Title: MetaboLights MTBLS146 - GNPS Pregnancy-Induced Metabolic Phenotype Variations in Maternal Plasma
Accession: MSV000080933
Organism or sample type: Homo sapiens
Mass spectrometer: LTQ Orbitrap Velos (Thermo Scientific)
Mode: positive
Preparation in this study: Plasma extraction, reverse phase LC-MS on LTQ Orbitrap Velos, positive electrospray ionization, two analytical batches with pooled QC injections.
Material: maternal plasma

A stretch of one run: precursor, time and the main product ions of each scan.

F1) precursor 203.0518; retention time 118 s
185.2276 (29), 172.1726 (100), 171.1962 (7), 159.8673 (8), 143.0887 (35), 133.1345 (41), 116.0597 (64), 115.0785 (18)

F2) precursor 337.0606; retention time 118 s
293.1157 (11), 291.0998 (12), 279.1106 (67), 275.1218 (7), 247.0971 (93), 233.0837 (21), 221.0812 (12), 217.0851 (66), 204.0173 (73), 203.0956 (100), 175.0770 (23), 146.0390 (5), 138.0866 (7), 132.0548 (8)

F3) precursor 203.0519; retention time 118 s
185.0807 (17), 172.1546 (100), 159.1998 (7), 158.1560 (71), 143.1310 (11), 116.0788 (62)

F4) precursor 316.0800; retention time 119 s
271.1287 (33), 258.1939 (6), 255.1999 (7), 253.2407 (31), 239.1455 (100), 225.1914 (14), 213.1530 (10), 211.1566 (28), 207.1398 (7), 195.1251 (18), 183.1244 (5), 168.1812 (7), 156.1939 (15), 154.1369 (23)

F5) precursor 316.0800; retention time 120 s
271.1823 (32), 258.1964 (15), 256.2346 (37), 255.2527 (9), 253.2371 (28), 239.1769 (100), 225.1801 (17), 213.1860 (8), 211.1572 (28), 207.1576 (7), 195.1772 (18), 183.1201 (9), 156.2015 (17), 154.1407 (23)

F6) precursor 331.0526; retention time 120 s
287.1454 (100), 269.1300 (23), 225.0990 (11)

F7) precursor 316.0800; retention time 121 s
271.1498 (37), 258.1398 (28), 256.2613 (42), 253.1823 (35), 239.1309 (100), 225.1544 (15), 211.0990 (32), 195.1181 (20), 183.0823 (16), 181.1847 (14), 156.1147 (17), 154.1194 (24), 138.1575 (34), 136.1554 (17)

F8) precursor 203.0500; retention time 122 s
187.1455 (6), 186.2011 (20), 185.1704 (100), 184.2315 (5), 175.0722 (9), 172.1815 (81), 160.1382 (14), 158.0884 (49), 146.1778 (4), 144.0055 (9), 143.1325 (60), 114.0202 (4), 70.1025 (10)

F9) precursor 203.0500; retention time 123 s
186.1392 (31), 185.0840 (100), 175.1944 (9), 172.1773 (37), 159.1271 (10), 158.1883 (56), 143.0865 (41), 133.1217 (30), 132.1776 (4), 115.0459 (13), 113.0742 (10)

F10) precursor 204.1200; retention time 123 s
145.0451 (90), 144.1114 (7), 85.0256 (100), 60.0727 (15)

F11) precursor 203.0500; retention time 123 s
185.1310 (100), 175.1164 (9), 143.0668 (83), 133.1526 (5), 113.0153 (11), 83.1115 (5)

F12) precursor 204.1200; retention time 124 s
145.0406 (92), 144.1557 (7), 85.0433 (100), 60.0780 (14)

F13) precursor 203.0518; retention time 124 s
188.0365 (7), 186.2224 (15), 185.1374 (100), 175.0933 (20), 172.0615 (35), 160.1596 (8), 143.0426 (86), 133.0902 (47), 116.1082 (58), 100.1342 (31)

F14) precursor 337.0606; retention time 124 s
293.1888 (12), 291.1730 (14), 279.1810 (67), 275.1604 (6), 247.1661 (94), 233.1527 (20), 221.1202 (12), 217.1086 (68), 204.0510 (74), 203.1204 (100), 175.0987 (22), 146.1201 (5), 138.0933 (7), 132.0848 (8)

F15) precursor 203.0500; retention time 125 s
186.0815 (11), 185.0490 (81), 175.0459 (33), 173.0259 (10), 172.1114 (49), 159.1670 (11), 158.1512 (57), 146.1100 (10), 143.0569 (100), 133.1683 (18), 129.8974 (16), 126.1477 (12), 125.1418 (40), 100.1229 (40)

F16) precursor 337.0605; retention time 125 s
293.1714 (13), 291.1714 (14), 279.1670 (62), 275.1657 (7), 247.1434 (91), 233.1309 (22), 221.1187 (12), 217.1204 (64), 204.0548 (70), 203.1374 (100), 175.1127 (23), 146.1310 (4), 138.1516 (7), 132.0993 (7)

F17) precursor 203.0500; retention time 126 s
188.1473 (7), 185.1353 (63), 175.1144 (23), 159.1666 (8), 158.1646 (57), 157.0456 (4), 149.9203 (9), 146.0967 (7), 143.1231 (100), 130.1270 (10), 129.1369 (5), 100.1373 (33)

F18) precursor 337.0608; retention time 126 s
293.1693 (12), 291.1236 (13), 279.1468 (66), 275.1468 (6), 247.1064 (92), 233.0947 (21), 221.1043 (12), 217.0991 (66), 204.0201 (70), 203.0957 (100), 175.0864 (23), 138.1031 (7), 132.0678 (7)

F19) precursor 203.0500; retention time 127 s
185.9697 (10), 185.0643 (64), 172.1840 (47), 161.0811 (7), 160.2013 (20), 158.1360 (38), 157.1409 (6), 147.0810 (6), 143.0287 (100), 133.1285 (27), 127.1047 (5), 125.1302 (9), 116.0667 (37), 88.0853 (23)

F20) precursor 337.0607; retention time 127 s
293.1864 (10), 291.1167 (13), 279.1583 (63), 275.1421 (6), 247.1437 (91), 233.1018 (18), 221.0941 (13), 217.1098 (65), 204.0411 (69), 203.1297 (100), 175.0861 (24), 146.0604 (5), 138.1322 (6), 132.0722 (7)

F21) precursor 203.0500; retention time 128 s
184.9721 (60), 175.2057 (29), 173.1672 (8), 172.2086 (53), 160.1441 (22), 159.1494 (17), 158.1986 (39), 150.0463 (5), 149.1571 (7), 143.0609 (100), 134.9906 (12), 133.1590 (19), 116.1186 (19), 113.0435 (6)

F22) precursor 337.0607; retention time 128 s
293.1708 (11), 291.1434 (14), 279.1479 (66), 275.1960 (7), 247.1629 (93), 233.1037 (19), 221.1166 (12), 217.0878 (61), 204.0526 (70), 203.1292 (100), 175.0973 (22), 146.0863 (5), 138.1062 (7), 132.1089 (7)

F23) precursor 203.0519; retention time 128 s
188.0431 (7), 186.1159 (8), 185.0648 (100), 175.0477 (16), 173.2192 (6), 172.1827 (40), 167.1843 (5), 160.1304 (18), 159.1235 (8), 143.0569 (61), 132.1411 (10), 131.0372 (5), 129.1389 (7), 116.0750 (30)

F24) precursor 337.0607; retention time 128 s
293.1288 (13), 291.0876 (15), 279.1075 (64), 275.0842 (7), 247.0850 (87), 233.0662 (20), 221.1519 (12), 217.0520 (63), 204.0150 (68), 203.0888 (100), 175.0611 (22), 145.9947 (4), 138.0761 (6), 132.0197 (7)

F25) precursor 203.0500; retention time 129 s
185.8731 (10), 185.0482 (100), 175.0428 (29), 172.0798 (80), 160.0638 (19), 158.0622 (44), 145.1085 (7), 143.1059 (98), 116.0746 (20), 113.1075 (18), 100.1389 (22), 88.1066 (12), 84.8767 (10), 72.0845 (6)

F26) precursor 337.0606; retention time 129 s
293.1384 (11), 291.0948 (13), 279.0888 (62), 275.0971 (7), 247.0936 (88), 233.0711 (21), 221.0734 (11), 217.0649 (63), 204.0217 (66), 203.0887 (100), 175.0563 (20), 146.0321 (4), 138.0886 (7), 132.0255 (7)

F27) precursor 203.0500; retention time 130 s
186.1632 (9), 185.1670 (100), 175.1560 (20), 172.1472 (42), 161.0488 (7), 160.0807 (12), 159.0527 (16), 158.1216 (44), 143.0398 (58), 135.1426 (7), 133.1100 (21), 132.1455 (6), 125.1319 (14), 118.1551 (13)

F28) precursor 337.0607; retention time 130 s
293.1450 (12), 291.1061 (15), 279.1298 (60), 275.1175 (6), 247.1094 (89), 233.0714 (20), 221.0796 (12), 217.0710 (62), 204.0291 (70), 203.1128 (100), 177.9601 (4), 175.0750 (22), 138.0895 (7), 132.0406 (7)

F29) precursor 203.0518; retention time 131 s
185.8968 (9), 185.0051 (100), 175.1035 (53), 172.0938 (46), 171.2029 (24), 160.1081 (11), 159.0120 (26), 158.1466 (63), 147.1400 (10), 143.0878 (84), 129.1643 (9), 126.1321 (21), 118.0912 (12), 116.1504 (58)

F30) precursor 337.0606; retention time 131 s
293.1800 (12), 291.1091 (14), 279.1371 (61), 275.1252 (7), 247.1288 (92), 233.0713 (19), 221.1258 (12), 217.0977 (61), 204.0247 (68), 203.1145 (100), 175.0703 (22), 138.0779 (8), 132.0647 (8)
